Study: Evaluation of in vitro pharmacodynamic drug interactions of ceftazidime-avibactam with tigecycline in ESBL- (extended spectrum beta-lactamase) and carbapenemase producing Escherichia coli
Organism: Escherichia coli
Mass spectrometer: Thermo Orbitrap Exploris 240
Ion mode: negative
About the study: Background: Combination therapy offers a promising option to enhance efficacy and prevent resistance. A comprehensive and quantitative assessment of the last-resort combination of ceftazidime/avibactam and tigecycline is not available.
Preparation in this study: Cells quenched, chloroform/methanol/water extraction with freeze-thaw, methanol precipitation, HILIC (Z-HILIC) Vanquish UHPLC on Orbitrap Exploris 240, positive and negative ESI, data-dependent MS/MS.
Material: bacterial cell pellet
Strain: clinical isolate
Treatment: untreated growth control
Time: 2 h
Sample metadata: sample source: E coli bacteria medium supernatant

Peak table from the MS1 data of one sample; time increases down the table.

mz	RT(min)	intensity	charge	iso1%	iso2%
345.0159	9.09	3.0e5	-	-	-
244.0552	9.09	2.7e5	-	-	-
140.9950	9.10	6.9e5	-	-	-
481.9831	9.10	9.1e4	-	-	-
147.9467	9.10	8.2e4	-	-	-
388.9850	9.11	1.5e5	-	-	-
320.9971	9.12	5.1e5	1	16	-
634.9933	9.12	8.1e4	-	-	-
61.0182	9.13	2.1e6	-	-	-
299.0065	9.13	1.1e5	-	-	-
240.9698	9.13	9.4e4	-	-	-
125.8996	9.13	8.3e4	-	-	-
282.2521	9.13	8.1e4	-	-	-
778.0882	9.14	1.3e5	-	-	-
470.9877	9.14	1.2e5	-	-	-
141.0399	9.15	8.4e5	-	-	-
696.0855	9.15	1.9e5	-	-	-
119.0351	9.15	8.2e4	-	-	-
207.0421	9.16	1.4e6	-	-	-
450.0772	9.16	1.1e6	1	11	-
267.1181	9.16	8.2e5	-	-	-
286.0707	9.16	7.7e5	1	9	-
203.0643	9.16	3.2e5	-	-	-
354.0585	9.16	1.8e5	-	-	-
436.0615	9.16	1.6e5	-	-	-
518.0643	9.16	1.4e5	-	-	-
600.0672	9.16	1.1e5	-	-	-
206.0388	9.16	9.3e4	-	-	-
682.0695	9.16	9.1e4	-	-	-
368.0742	9.17	1.1e6	-	-	-
532.0798	9.17	6.0e5	1	17	-
614.0824	9.17	3.4e5	-	-	-
266.1148	9.17	9.7e4	-	-	-
381.0099	9.17	8.2e4	-	-	-
285.0674	9.17	8.0e4	-	-	-
76.0315	9.18	2.3e5	-	-	-
367.0708	9.18	1.1e5	-	-	-
85.0296	9.19	1.6e5	-	-	-
585.3432	9.19	1.6e5	-	-	-
125.9004	9.19	9.4e4	-	-	-
61.0181	9.21	2.2e6	-	-	-
180.0232	9.21	1.1e5	-	-	-
119.0729	9.21	8.1e4	-	-	-
141.0399	9.22	5.4e5	-	-	-
121.0612	9.22	2.5e5	-	-	-
76.0315	9.22	2.3e5	-	-	-
61.9884	9.23	1.7e6	-	-	-
688.4918	9.23	1.1e5	1	33	-
702.5076	9.23	9.7e4	1	31	-
328.1257	9.23	9.4e4	-	-	-
119.0171	9.24	6.2e5	-	-	-
85.0296	9.24	3.7e5	-	-	-
190.0520	9.24	3.2e5	-	-	-
179.0383	9.25	4.7e5	-	-	-
222.0304	9.25	2.3e5	-	-	-
352.2135	9.25	2.2e5	1	30	-
251.0594	9.25	1.0e5	-	-	-
266.0743	9.25	1.0e5	-	-	-
167.0328	9.25	1.0e5	-	-	-
380.1241	9.25	8.3e4	-	-	-
307.0676	9.26	4.2e5	1	7	7
303.0340	9.26	2.0e5	-	-	-
367.0892	9.26	1.9e5	1	15	-
448.1502	9.26	1.5e5	-	-	-
294.1793	9.26	8.6e4	-	-	-
253.1447	9.28	1.0e5	-	-	-
493.0845	9.30	9.2e4	-	-	-
235.1215	9.30	8.4e4	-	-	-
323.0446	9.31	2.9e5	-	-	-
425.0587	9.31	1.0e5	-	-	-
61.0182	9.32	2.0e6	-	-	-
141.0238	9.33	1.1e5	-	-	-
297.2436	9.33	8.5e4	-	-	-
269.2123	9.34	1.2e5	-	-	-
146.9660	9.35	8.8e5	-	-	-
140.9949	9.35	2.7e5	1	5	-
203.0233	9.35	1.3e5	-	-	-
61.0181	9.36	2.2e6	-	-	-
202.0264	9.36	1.1e5	-	-	-
132.8680	9.37	3.2e5	-	-	-
106.0412	9.37	2.1e5	-	-	-
156.9124	9.37	1.0e5	-	-	-
73.0296	9.38	4.1e5	-	-	-
141.0405	9.38	2.6e5	-	-	-
140.9938	9.39	2.3e5	-	-	-
61.0182	9.40	2.0e6	-	-	-
106.0412	9.42	1.9e5	-	-	-
129.9760	9.42	1.9e5	-	-	-
158.9393	9.43	4.0e5	-	-	-
234.9759	9.43	1.1e5	-	-	-
85.9997	9.43	8.9e4	-	-	-
141.0139	9.44	3.5e5	-	-	-
83.0252	9.49	5.1e5	-	-	-
274.0684	9.49	7.9e4	-	-	-
123.9022	9.51	3.9e5	-	-	-
136.8634	9.51	1.5e5	-	-	-
201.0257	9.52	9.5e5	-	-	-
132.8680	9.52	6.4e5	-	-	-
122.0646	9.54	4.8e5	-	-	-
141.0403	9.54	1.5e5	-	-	-
158.9891	9.56	8.3e4	-	-	-
141.0394	9.57	1.5e5	-	-	-
142.0204	9.58	1.1e6	1	2	-
106.0412	9.59	2.1e5	-	-	-
217.0032	9.60	2.9e5	-	-	-
141.0135	9.61	2.0e5	-	-	-
61.0182	9.62	2.0e6	-	-	-
83.0252	9.62	5.3e5	1	4	-
73.0296	9.62	3.3e5	-	-	-
156.9910	9.63	8.0e5	-	-	-
132.8680	9.63	7.6e5	-	-	-
125.8992	9.63	1.1e5	-	-	-
123.9022	9.64	4.1e5	-	-	-
140.9941	9.64	1.3e5	-	-	-
142.0204	9.67	9.0e5	-	-	-
89.0245	9.67	4.5e5	-	-	-
61.0182	9.68	2.0e6	-	-	-
123.9022	9.72	4.5e5	-	-	-
136.8634	9.73	2.0e5	-	-	-
134.8663	9.74	2.3e5	-	-	-
61.0181	9.77	2.0e6	-	-	-
77.0285	9.77	1.6e6	-	-	-
142.0206	9.77	7.4e5	-	-	-
119.9471	9.78	2.2e5	-	-	-
320.0477	9.78	1.3e5	-	-	-
121.9442	9.78	7.9e4	-	-	-
162.0063	9.79	1.7e5	-	-	-
141.0404	9.79	1.0e5	-	-	-
159.0317	9.80	3.8e5	-	-	-
455.0978	9.80	1.1e5	1	27	-
388.0743	9.80	1.0e5	-	-	-
77.0285	9.81	1.7e6	-	-	-
141.0137	9.83	1.4e5	-	-	-
293.0287	9.83	8.8e4	-	-	-
89.0245	9.84	4.7e5	1	4	-
83.0251	9.85	4.2e5	-	-	-
145.0620	9.85	3.9e5	-	-	-
73.0295	9.85	3.7e5	-	-	-
141.0394	9.85	8.1e4	-	-	-
61.0182	9.87	1.9e6	-	-	-
182.9216	9.87	1.2e5	-	-	-
232.9248	9.87	1.1e5	-	-	-
89.0245	9.88	4.3e5	1	4	-
123.9022	9.88	4.2e5	-	-	-
180.9237	9.88	2.9e5	-	-	-
230.0396	9.88	2.5e5	1	7	-
141.0134	9.88	1.2e5	-	-	-
223.7985	9.88	1.1e5	-	-	-
145.0620	9.89	5.6e5	1	5	-
179.0383	9.89	1.6e5	-	-	-
227.0651	9.90	1.8e5	1	6	-
136.8634	9.91	2.1e5	-	-	-
141.0138	9.91	1.4e5	-	-	-
123.9022	9.93	4.0e5	-	-	-
61.0181	9.94	2.0e6	-	-	-
142.0206	9.94	6.0e5	-	-	-
61.0181	9.95	2.0e6	-	-	-
136.8634	10.00	2.1e5	-	-	-
125.0433	10.01	3.5e5	1	5	-
130.9923	10.01	1.6e5	-	-	-
203.0232	10.01	1.2e5	-	-	-
132.8680	10.02	8.9e5	-	-	-
284.1365	10.02	2.3e5	1	13	-
136.8633	10.06	2.2e5	-	-	-
65.0146	10.07	1.4e5	-	-	-
134.8651	10.08	4.5e5	-	-	-
61.0181	10.09	1.9e6	-	-	-
108.0425	10.10	6.9e5	-	-	-
89.0245	10.10	4.3e5	-	-	-
61.0181	10.11	2.0e6	-	-	-
190.0456	10.11	3.8e5	-	-	-
142.0204	10.12	4.4e5	-	-	-
123.9022	10.13	4.0e5	-	-	-
179.0562	10.13	3.3e5	-	-	-
250.9817	10.13	1.4e5	-	-	-
106.0412	10.14	1.5e5	-	-	-
251.0773	10.14	1.1e5	1	10	-
179.0563	10.16	3.4e5	-	-	-
245.0600	10.16	3.1e5	-	-	-
125.9004	10.16	1.8e5	-	-	-
166.0012	10.16	1.8e5	-	-	-
61.0181	10.17	2.0e6	-	-	-
160.0825	10.17	1.5e6	-	-	-
239.0742	10.17	8.7e5	-	-	-
190.0456	10.17	7.1e5	1	3	-
77.0285	10.17	4.9e5	-	-	-
89.0245	10.17	4.3e5	-	-	-
123.9022	10.17	4.0e5	-	-	-
278.0006	10.17	1.2e5	-	-	-
282.0077	10.17	1.1e5	-	-	-
107.0392	10.17	1.0e5	-	-	-
291.1141	10.18	1.3e5	-	-	-
272.0487	10.18	9.3e4	-	-	-
154.0624	10.19	7.9e4	-	-	-
61.0182	10.21	1.9e6	-	-	-
179.0383	10.22	1.4e5	-	-	-
266.0706	10.24	8.1e4	-	-	-
123.9022	10.25	4.0e5	-	-	-
83.0251	10.25	3.6e5	-	-	-
179.0383	10.27	1.4e5	-	-	-
83.0251	10.28	3.5e5	-	-	-
141.0190	10.28	2.3e5	-	-	-
60.0180	10.28	1.0e5	-	-	-
142.0204	10.29	4.0e5	-	-	-
73.0295	10.30	3.6e5	-	-	-
321.0496	10.30	1.4e5	1	13	-
136.8634	10.32	2.0e5	-	-	-
61.0181	10.35	1.9e6	-	-	-
179.0383	10.38	1.4e5	-	-	-
155.0019	10.39	3.6e5	-	-	-
242.0856	10.39	8.7e4	-	-	-
61.0182	10.41	1.9e6	-	-	-
179.0383	10.41	1.4e5	-	-	-
61.0181	10.44	2.0e6	-	-	-
136.8633	10.44	1.9e5	-	-	-
588.0999	10.46	9.1e4	-	-	-
61.0182	10.50	1.9e6	-	-	-
256.1304	10.50	6.4e5	1	12	-
237.0617	10.51	8.8e4	-	-	-
131.0351	10.52	2.2e5	-	-	-
235.9738	10.52	1.5e5	-	-	-
377.0923	10.52	1.0e5	-	-	-
61.0181	10.53	1.9e6	-	-	-
89.0245	10.54	4.2e5	-	-	-
116.9287	10.54	3.8e5	-	-	-
155.0019	10.55	4.0e5	-	-	-
172.9581	10.55	3.1e5	-	-	-
73.0296	10.56	4.0e5	-	-	-
83.0251	10.61	3.3e5	-	-	-
155.0019	10.65	3.9e5	-	-	-
245.1144	10.65	1.3e5	1	12	-
73.0296	10.66	3.7e5	-	-	-
136.8634	10.66	1.6e5	-	-	-
61.0181	10.67	1.9e6	-	-	-
146.9661	10.73	2.2e6	-	-	-
61.0181	10.75	1.9e6	-	-	-
156.9910	10.77	6.0e5	-	-	-
136.8634	10.77	1.4e5	-	-	-
61.0181	10.78	1.9e6	-	-	-
116.9287	10.78	4.5e5	-	-	-
131.0351	10.78	2.6e5	-	-	-
155.0019	10.79	4.3e5	-	-	-
179.0383	10.79	1.4e5	-	-	-
221.8007	10.80	1.0e5	-	-	-
83.0251	10.81	3.7e5	-	-	-
243.0276	10.83	1.0e5	-	-	-
134.8950	10.84	3.8e5	-	-	-
61.0181	10.85	1.9e6	-	-	-
131.0351	10.85	3.0e5	-	-	-
61.0183	10.86	1.8e6	-	-	-
116.9286	10.88	5.3e5	-	-	-
134.8950	10.88	4.2e5	-	-	-
179.0382	10.88	1.4e5	-	-	-
231.0987	10.88	1.2e5	1	12	-
155.0019	10.90	4.2e5	-	-	-
61.0182	10.91	1.9e6	-	-	-
73.0295	10.92	4.0e5	-	-	-
410.5640	10.92	2.8e5	2	29	-
158.9392	10.94	3.3e5	1	3	-
116.9286	10.95	5.4e5	-	-	-
245.1143	10.96	1.6e6	1	10	1
83.0251	10.97	4.6e5	-	-	-
106.0411	10.97	4.2e5	-	-	-
288.1202	10.98	9.6e5	1	10	-
155.0019	10.98	4.4e5	-	-	-
310.1022	10.98	9.3e4	1	12	-
116.9286	11.01	5.5e5	-	-	-
136.8633	11.01	1.7e5	-	-	-
179.0383	11.01	1.6e5	-	-	-
131.0351	11.02	3.6e5	-	-	-
249.0551	11.03	7.5e5	1	9	4
271.0371	11.03	8.5e4	-	-	-
61.0181	11.04	1.8e6	-	-	-
73.0295	11.04	3.9e5	-	-	-
91.0302	11.04	9.7e4	-	-	-
131.0351	11.06	2.9e5	-	-	-
146.9661	11.10	2.1e6	-	-	-
116.9286	11.10	5.6e5	-	-	-
136.8633	11.10	1.8e5	-	-	-
61.0181	11.12	2.0e6	-	-	-
179.0382	11.13	1.4e5	-	-	-
83.0251	11.14	3.6e5	-	-	-
278.0186	11.14	1.6e5	-	-	-
73.0295	11.17	3.9e5	-	-	-
134.8948	11.19	7.5e5	-	-	-
272.8833	11.19	1.8e5	-	-	-
106.0412	11.19	1.6e5	-	-	-
268.0861	11.21	3.2e5	1	8	-
131.0351	11.21	2.6e5	-	-	-
73.0296	11.22	4.4e5	1	4	-
179.0383	11.23	1.7e5	-	-	-
350.0408	11.23	8.7e4	-	-	-
61.0181	11.24	2.3e6	-	-	-
158.9392	11.24	4.8e5	-	-	-
106.0412	11.24	1.4e5	-	-	-
679.1058	11.24	7.9e4	1	27	-
635.1421	11.26	3.9e5	1	25	10
276.0232	11.26	3.8e5	-	-	-
288.0662	11.26	1.3e5	-	-	-
651.1161	11.26	1.3e5	1	21	-
328.0587	11.27	1.3e6	1	11	5
406.0024	11.27	7.5e5	1	14	7
155.0019	11.27	5.6e5	-	-	-
272.0889	11.27	4.3e5	1	8	-
344.0328	11.27	4.2e5	1	11	8
307.0746	11.27	3.9e5	-	-	-
613.1600	11.27	3.9e5	1	23	7
653.1391	11.27	2.8e5	1	25	-
133.0144	11.27	1.4e5	-	-	-
325.9912	11.27	1.4e5	-	-	-
657.1244	11.27	1.3e5	1	27	-
76.5199	11.27	1.1e5	-	-	-
187.0250	11.27	8.9e4	-	-	-
673.0982	11.27	8.1e4	1	32	-
61.0182	11.28	2.2e6	-	-	-
245.1144	11.28	4.8e5	1	10	-
675.1213	11.28	1.1e5	1	19	-
428.0593	11.29	1.6e5	1	14	-
410.0621	11.29	1.4e5	1	17	-
78.9591	11.31	8.2e4	-	-	-
61.0181	11.33	1.9e6	-	-	-
110.9854	11.33	1.5e5	-	-	-
158.9120	11.34	2.0e5	-	-	-
160.9116	11.34	1.9e5	-	-	-
208.9347	11.34	1.6e5	-	-	-
167.8777	11.35	4.8e5	-	-	-
169.8774	11.35	4.7e5	-	-	-
272.8833	11.35	2.1e5	-	-	-
169.8748	11.35	1.4e5	-	-	-
171.8744	11.35	1.4e5	-	-	-
123.9022	11.36	4.1e5	-	-	-
146.9661	11.37	9.7e5	-	-	-
250.9816	11.37	1.2e5	-	-	-
245.0600	11.37	9.4e4	-	-	-
235.9537	11.37	9.3e4	-	-	-
210.9317	11.37	8.2e4	-	-	-
61.0182	11.40	2.0e6	-	-	-
136.8633	11.41	1.0e5	-	-	-
134.8948	11.44	1.9e6	-	-	-
89.0245	11.44	4.7e5	-	-	-
73.0295	11.44	4.3e5	-	-	-
744.1045	11.44	2.3e5	1	27	-
179.0382	11.44	1.6e5	1	8	-
177.0406	11.44	1.1e5	-	-	-
760.0780	11.44	8.9e4	1	32	-
684.0834	11.44	7.8e4	1	24	-
61.0181	11.45	2.1e6	-	-	-
662.6030	11.45	3.6e5	1	13	-
73.5676	11.45	2.9e5	-	-	-
406.0023	11.45	2.3e5	1	13	8
158.9392	11.47	6.1e5	-	-	-
183.9708	11.47	5.8e5	-	-	-
132.8680	11.47	5.4e5	-	-	-
133.0522	11.47	4.9e5	-	-	-
134.8650	11.47	3.0e5	-	-	-
306.0403	11.47	1.6e5	1	11	-
136.8633	11.47	1.4e5	-	-	-
159.9394	11.47	8.2e4	-	-	-
735.1095	11.48	1.2e5	2	60	-
313.0331	11.48	8.1e4	-	-	-
179.0382	11.49	1.4e5	-	-	-
808.1177	11.49	1.4e5	1	27	-
814.1709	11.49	1.1e5	1	29	-
746.1004	11.49	1.1e5	2	65	-
414.5473	11.49	8.7e4	2	41	-
836.1533	11.49	8.6e4	1	29	-
133.0144	11.50	3.2e5	-	-	-
205.9948	11.50	2.1e5	-	-	-
134.8662	11.50	1.8e5	-	-	-
217.0830	11.50	1.5e5	-	-	-
152.0598	11.50	1.4e5	-	-	-
165.9602	11.50	1.2e5	-	-	-
188.9843	11.50	9.7e4	-	-	-
809.1538	11.50	8.9e4	1	41	-
183.9708	11.51	9.5e5	1	5	-
245.9711	11.51	9.2e5	-	-	-
150.0594	11.51	8.8e5	-	-	-
106.0695	11.51	4.7e5	-	-	-
83.0251	11.51	4.2e5	-	-	-
191.0198	11.51	3.1e5	-	-	-
102.0561	11.51	3.0e5	-	-	-
168.0279	11.51	2.6e5	1	5	-
106.0411	11.51	2.2e5	-	-	-
100.9337	11.51	1.8e5	-	-	-
169.9737	11.51	1.4e5	-	-	-
251.9882	11.51	1.2e5	-	-	-
227.9606	11.51	1.1e5	-	-	-
232.9775	11.51	1.1e5	-	-	-
228.0489	11.51	9.4e4	-	-	-
184.9710	11.51	8.8e4	-	-	-
246.9712	11.51	8.6e4	-	-	-
250.9879	11.52	1.0e6	-	-	-
187.9843	11.52	1.0e6	-	-	-
133.0522	11.52	8.8e5	-	-	-
320.0978	11.52	5.9e5	1	9	-
128.0354	11.52	5.0e5	1	5	-
325.1146	11.52	3.3e5	-	-	-
315.0811	11.52	2.6e5	1	11	-
342.0800	11.52	2.3e5	-	-	-
336.0719	11.52	1.7e5	-	-	-
